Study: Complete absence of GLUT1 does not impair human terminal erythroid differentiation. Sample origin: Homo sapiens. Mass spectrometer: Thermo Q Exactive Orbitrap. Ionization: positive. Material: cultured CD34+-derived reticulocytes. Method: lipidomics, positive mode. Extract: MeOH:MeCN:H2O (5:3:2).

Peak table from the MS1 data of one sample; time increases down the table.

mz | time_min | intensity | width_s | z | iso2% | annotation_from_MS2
320.883 | 0.26 | 7.2e5 | 5 | - | - |
296.821 | 0.26 | 7.0e5 | 5 | - | - |
374.973 | 0.26 | 6.8e5 | 5 | - | - |
496.964 | 0.26 | 6.6e5 | 5 | - | - |
356.777 | 0.26 | 6.1e5 | 7 | - | - |
298.818 | 0.26 | 4.5e5 | 5 | - | - |
498.961 | 0.26 | 4.1e5 | 5 | - | - |
302.829 | 0.26 | 3.6e5 | 5 | - | - |
164.029 | 0.26 | 3.3e5 | 7 | - | - |
240.859 | 0.26 | 2.9e5 | 7 | - | - |
299.044 | 0.28 | 4.7e7 | 7 | 1 | 10 |
260.928 | 0.28 | 1.6e7 | 6 | 1 | 38 |
244.954 | 0.28 | 1.3e7 | 7 | 1 | 32 |
315.017 | 0.28 | 9.8e6 | 6 | 1 | 16 |
280.092 | 0.28 | 4.4e6 | 5 | - | - | C8H20NO6P [M+Na]+
447.076 | 0.28 | 4.0e6 | 5 | - | - |
263.136 | 0.28 | 3.7e6 | 7 | - | - |
296.066 | 0.28 | 3.3e6 | 5 | - | - |
252.857 | 0.28 | 3.2e6 | 5 | - | - |
277.105 | 0.28 | 2.6e6 | 6 | - | - |
254.855 | 0.28 | 2.2e6 | 5 | - | - |
279.110 | 0.28 | 2.1e6 | 4 | - | - |
482.893 | 0.28 | 2.0e6 | 6 | - | - |
400.889 | 0.28 | 1.9e6 | 5 | - | - |
484.889 | 0.28 | 1.7e6 | 5 | - | - |
321.131 | 0.28 | 1.6e6 | 6 | - | - |
460.845 | 0.28 | 1.5e6 | 5 | - | - |
207.014 | 0.28 | 1.5e6 | 7 | - | - |
270.828 | 0.28 | 1.4e6 | 4 | - | - |
402.886 | 0.28 | 1.4e6 | 5 | - | - |
476.819 | 0.28 | 1.3e6 | 5 | - | - |
416.863 | 0.28 | 1.3e6 | 5 | - | - |
439.005 | 0.28 | 1.1e6 | 6 | - | - |
466.919 | 0.28 | 1.1e6 | 6 | - | - |
418.860 | 0.28 | 1.0e6 | 5 | - | - |
156.042 | 0.28 | 1.0e6 | 4 | - | - |
423.031 | 0.28 | 1.0e6 | 7 | - | - |
140.068 | 0.28 | 9.3e5 | 5 | - | - |
318.886 | 0.28 | 9.3e5 | 5 | - | - |
558.822 | 0.28 | 9.2e5 | 4 | - | - |
326.957 | 0.28 | 8.6e5 | 6 | - | - |
468.915 | 0.28 | 7.9e5 | 5 | - | - |
134.019 | 0.28 | 7.2e5 | 7 | - | - |
386.912 | 0.28 | 7.2e5 | 5 | - | - |
492.793 | 0.28 | 6.7e5 | 4 | - | - |
490.796 | 0.28 | 5.8e5 | 4 | - | - |
574.797 | 0.28 | 5.6e5 | 5 | - | - |
233.079 | 0.28 | 5.5e5 | 6 | - | - |
548.922 | 0.28 | 5.3e5 | 5 | - | - |
149.993 | 0.28 | 5.2e5 | 5 | - | - |
441.002 | 0.28 | 5.1e5 | 5 | - | - |
307.045 | 0.28 | 5.0e5 | 6 | - | - |
505.034 | 0.28 | 4.7e5 | 6 | - | - |
254.836 | 0.28 | 3.9e5 | 6 | - | - |
222.988 | 0.28 | 3.7e5 | 5 | - | - |
264.923 | 0.28 | 3.7e5 | 5 | - | - |
336.857 | 0.28 | 3.6e5 | 5 | - | - |
320.800 | 0.28 | 3.5e5 | 5 | - | - |
135.977 | 0.28 | 3.4e5 | 5 | - | - |
512.938 | 0.28 | 3.2e5 | 5 | - | - |
328.954 | 0.28 | 2.8e5 | 5 | - | - |
268.998 | 0.30 | 4.9e7 | 6 | 1 | 1 |
448.978 | 0.30 | 1.5e7 | 6 | 1 | 7 |
433.004 | 0.30 | 1.1e7 | 6 | 1 | - |
276.902 | 0.30 | 1.0e7 | 6 | - | - |
515.008 | 0.30 | 7.4e6 | 6 | 1 | - |
292.876 | 0.30 | 5.2e6 | 5 | - | - |
365.073 | 0.30 | 5.1e6 | 6 | - | - |
424.934 | 0.30 | 4.6e6 | 5 | 1 | 35 |
278.899 | 0.30 | 4.4e6 | 6 | - | - |
506.937 | 0.30 | 4.3e6 | 5 | 1 | 39 |
612.984 | 0.30 | 4.1e6 | 5 | - | - |
180.904 | 0.30 | 4.1e6 | 11 | - | - |
381.047 | 0.30 | 3.7e6 | 5 | - | - |
522.911 | 0.30 | 3.4e6 | 5 | - | - |
597.010 | 0.30 | 3.3e6 | 5 | - | - |
463.050 | 0.30 | 3.2e6 | 5 | - | - |
440.908 | 0.30 | 3.1e6 | 5 | - | - |
408.960 | 0.30 | 2.8e6 | 6 | - | - |
294.873 | 0.30 | 2.7e6 | 5 | - | - |
490.963 | 0.30 | 2.5e6 | 5 | - | - |
588.940 | 0.30 | 2.3e6 | 5 | - | - |
604.914 | 0.30 | 2.2e6 | 4 | - | - |
498.866 | 0.30 | 2.1e6 | 5 | - | - |
529.079 | 0.30 | 1.9e6 | 5 | - | - |
538.885 | 0.30 | 1.7e6 | 5 | - | - |
442.905 | 0.30 | 1.6e6 | 5 | - | - |
679.013 | 0.30 | 1.6e6 | 5 | - | - |
686.916 | 0.30 | 1.5e6 | 4 | - | - |
342.931 | 0.30 | 1.5e6 | 5 | - | - |
524.908 | 0.30 | 1.5e6 | 4 | - | - |
670.943 | 0.30 | 1.5e6 | 4 | - | - |
500.863 | 0.30 | 1.4e6 | 5 | - | - |
620.888 | 0.30 | 1.4e6 | 4 | - | - |
456.882 | 0.30 | 1.3e6 | 5 | - | - |
572.966 | 0.30 | 1.3e6 | 5 | - | - |
776.989 | 0.30 | 1.2e6 | 6 | - | - |
606.912 | 0.30 | 1.1e6 | 4 | - | - |
564.896 | 0.30 | 1.1e6 | 5 | - | - |
540.882 | 0.30 | 1.1e6 | 4 | - | - |
580.870 | 0.30 | 1.1e6 | 5 | - | - |
298.025 | 0.30 | 1.0e6 | 5 | - | - |
702.891 | 0.30 | 1.0e6 | 4 | - | - |
590.938 | 0.30 | 1.0e6 | 4 | - | - |
358.905 | 0.30 | 9.4e5 | 5 | - | - |
662.872 | 0.30 | 9.3e5 | 4 | - | - |
768.919 | 0.30 | 9.2e5 | 4 | - | - |
521.009 | 0.30 | 9.1e5 | 5 | - | - |
582.867 | 0.30 | 8.8e5 | 5 | - | - |
566.893 | 0.30 | 8.8e5 | 5 | - | - |
410.957 | 0.30 | 8.6e5 | 5 | - | - |
561.027 | 0.30 | 8.5e5 | 5 | - | - |
313.999 | 0.30 | 8.3e5 | 4 | - | - |
752.946 | 0.30 | 8.1e5 | 4 | - | - |
284.009 | 0.30 | 7.7e5 | 5 | - | - |
492.960 | 0.30 | 7.6e5 | 5 | - | - |
622.886 | 0.30 | 7.6e5 | 4 | - | - |
516.837 | 0.30 | 7.5e5 | 4 | - | - |
299.983 | 0.30 | 7.3e5 | 4 | - | - |
654.969 | 0.30 | 7.2e5 | 4 | - | - |
688.915 | 0.30 | 7.2e5 | 4 | - | - |
458.879 | 0.30 | 7.2e5 | 5 | - | - |
643.029 | 0.30 | 6.8e5 | 5 | - | - |
342.847 | 0.30 | 6.8e5 | 5 | - | - |
454.979 | 0.30 | 6.6e5 | 5 | - | - |
850.921 | 0.30 | 6.4e5 | 6 | - | - |
344.928 | 0.30 | 5.7e5 | 5 | - | - |
672.940 | 0.30 | 5.6e5 | 4 | - | - |
554.859 | 0.30 | 5.3e5 | 5 | - | - |
225.034 | 0.30 | 5.3e5 | 8 | - | - |
725.032 | 0.30 | 5.1e5 | 4 | - | - |
618.985 | 0.30 | 4.2e5 | 4 | - | - |
360.902 | 0.30 | 3.7e5 | 5 | - | - |
262.841 | 0.30 | 3.5e5 | 5 | - | - |
374.878 | 0.30 | 3.2e5 | 4 | - | - |
412.994 | 0.30 | 2.9e5 | 5 | - | - |
284.972 | 0.32 | 4.4e7 | 6 | 1 | 7 |
186.995 | 0.32 | 1.9e7 | 6 | 1 | - |
300.946 | 0.32 | 1.7e7 | 5 | 1 | 15 |
202.969 | 0.32 | 1.5e7 | 6 | 1 | 9 |
136.940 | 0.32 | 1.0e7 | 6 | - | - |
366.975 | 0.32 | 9.9e6 | 5 | 1 | 7 |
530.981 | 0.32 | 9.0e6 | 6 | 1 | 7 |
464.952 | 0.32 | 8.7e6 | 5 | 1 | 13 |
218.943 | 0.32 | 8.5e6 | 5 | 1 | 14 |
546.955 | 0.32 | 6.2e6 | 5 | - | - |
382.949 | 0.32 | 6.1e6 | 5 | - | - |
351.001 | 0.32 | 6.1e6 | 6 | 1 | - |
316.920 | 0.32 | 3.9e6 | 5 | - | - |
628.958 | 0.32 | 3.0e6 | 5 | - | - |
196.878 | 0.32 | 3.0e6 | 8 | - | - |
480.926 | 0.32 | 2.8e6 | 5 | - | - |
562.929 | 0.32 | 2.4e6 | 5 | - | - |
694.987 | 0.32 | 2.0e6 | 5 | - | - |
398.923 | 0.32 | 1.9e6 | 5 | - | - |
710.961 | 0.32 | 1.6e6 | 5 | - | - |
644.932 | 0.32 | 1.6e6 | 5 | - | - |
138.938 | 0.32 | 1.6e6 | 6 | - | - |
234.917 | 0.32 | 1.1e6 | 5 | - | - |
318.918 | 0.32 | 8.6e5 | 5 | - | - |
384.947 | 0.32 | 8.5e5 | 5 | - | - |
382.866 | 0.32 | 8.0e5 | 4 | - | - |
262.907 | 0.32 | 7.2e5 | 6 | - | - |
212.852 | 0.32 | 6.8e5 | 9 | - | - |
308.933 | 0.32 | 6.4e5 | 5 | - | - |
358.821 | 0.32 | 5.6e5 | 5 | - | - |
246.933 | 0.32 | 4.8e5 | 6 | - | - |
146.019 | 0.32 | 4.7e5 | 6 | - | - |
585.374 | 0.32 | 4.5e5 | 4 | - | - |
344.910 | 0.32 | 4.5e5 | 5 | - | - |
198.876 | 0.32 | 4.2e5 | 6 | - | - |
242.962 | 0.32 | 4.2e5 | 5 | - | - |
182.902 | 0.32 | 3.5e5 | 6 | - | - |
360.884 | 0.32 | 3.5e5 | 5 | - | - |
226.988 | 0.32 | 3.3e5 | 5 | - | - |
328.936 | 0.32 | 2.5e5 | 4 | - | - |
142.948 | 0.34 | 1.3e6 | 15 | - | - |
144.927 | 0.34 | 7.3e5 | 5 | - | - |
332.912 | 0.34 | 5.3e5 | 7 | - | - |
370.868 | 0.34 | 4.5e5 | 6 | - | - |
158.922 | 0.34 | 4.5e5 | 9 | - | - |
354.894 | 0.34 | 3.4e5 | 5 | - | - |
308.091 | 0.34 | 3.3e5 | 17 | - | - |
174.896 | 0.34 | 2.2e5 | 7 | - | - |
191.077 | 0.34 | 1.9e5 | 6 | - | - |
310.930 | 0.36 | 8.2e5 | 10 | - | - |
326.904 | 0.36 | 5.6e5 | 10 | - | - |
348.886 | 0.36 | 5.3e5 | 7 | - | - |
379.130 | 0.36 | 2.6e5 | 8 | - | - |
217.143 | 0.36 | 2.3e5 | 8 | - | - |
344.059 | 0.36 | 2.3e5 | 9 | - | - |
348.070 | 0.36 | 2.0e5 | 13 | - | - |
364.860 | 0.36 | 1.9e5 | 6 | - | - |
247.004 | 0.36 | 1.7e5 | 30 | - | - |
352.223 | 0.36 | 1.7e5 | 6 | - | - |
288.948 | 0.38 | 1.2e6 | 13 | 1 | - |
311.185 | 0.38 | 1.1e6 | 4 | - | - |
485.358 | 0.38 | 8.9e5 | 5 | 1 | - | C26H49N2O6+
523.314 | 0.38 | 8.2e5 | 5 | - | - |
411.296 | 0.38 | 7.9e5 | 10 | 1 | - |
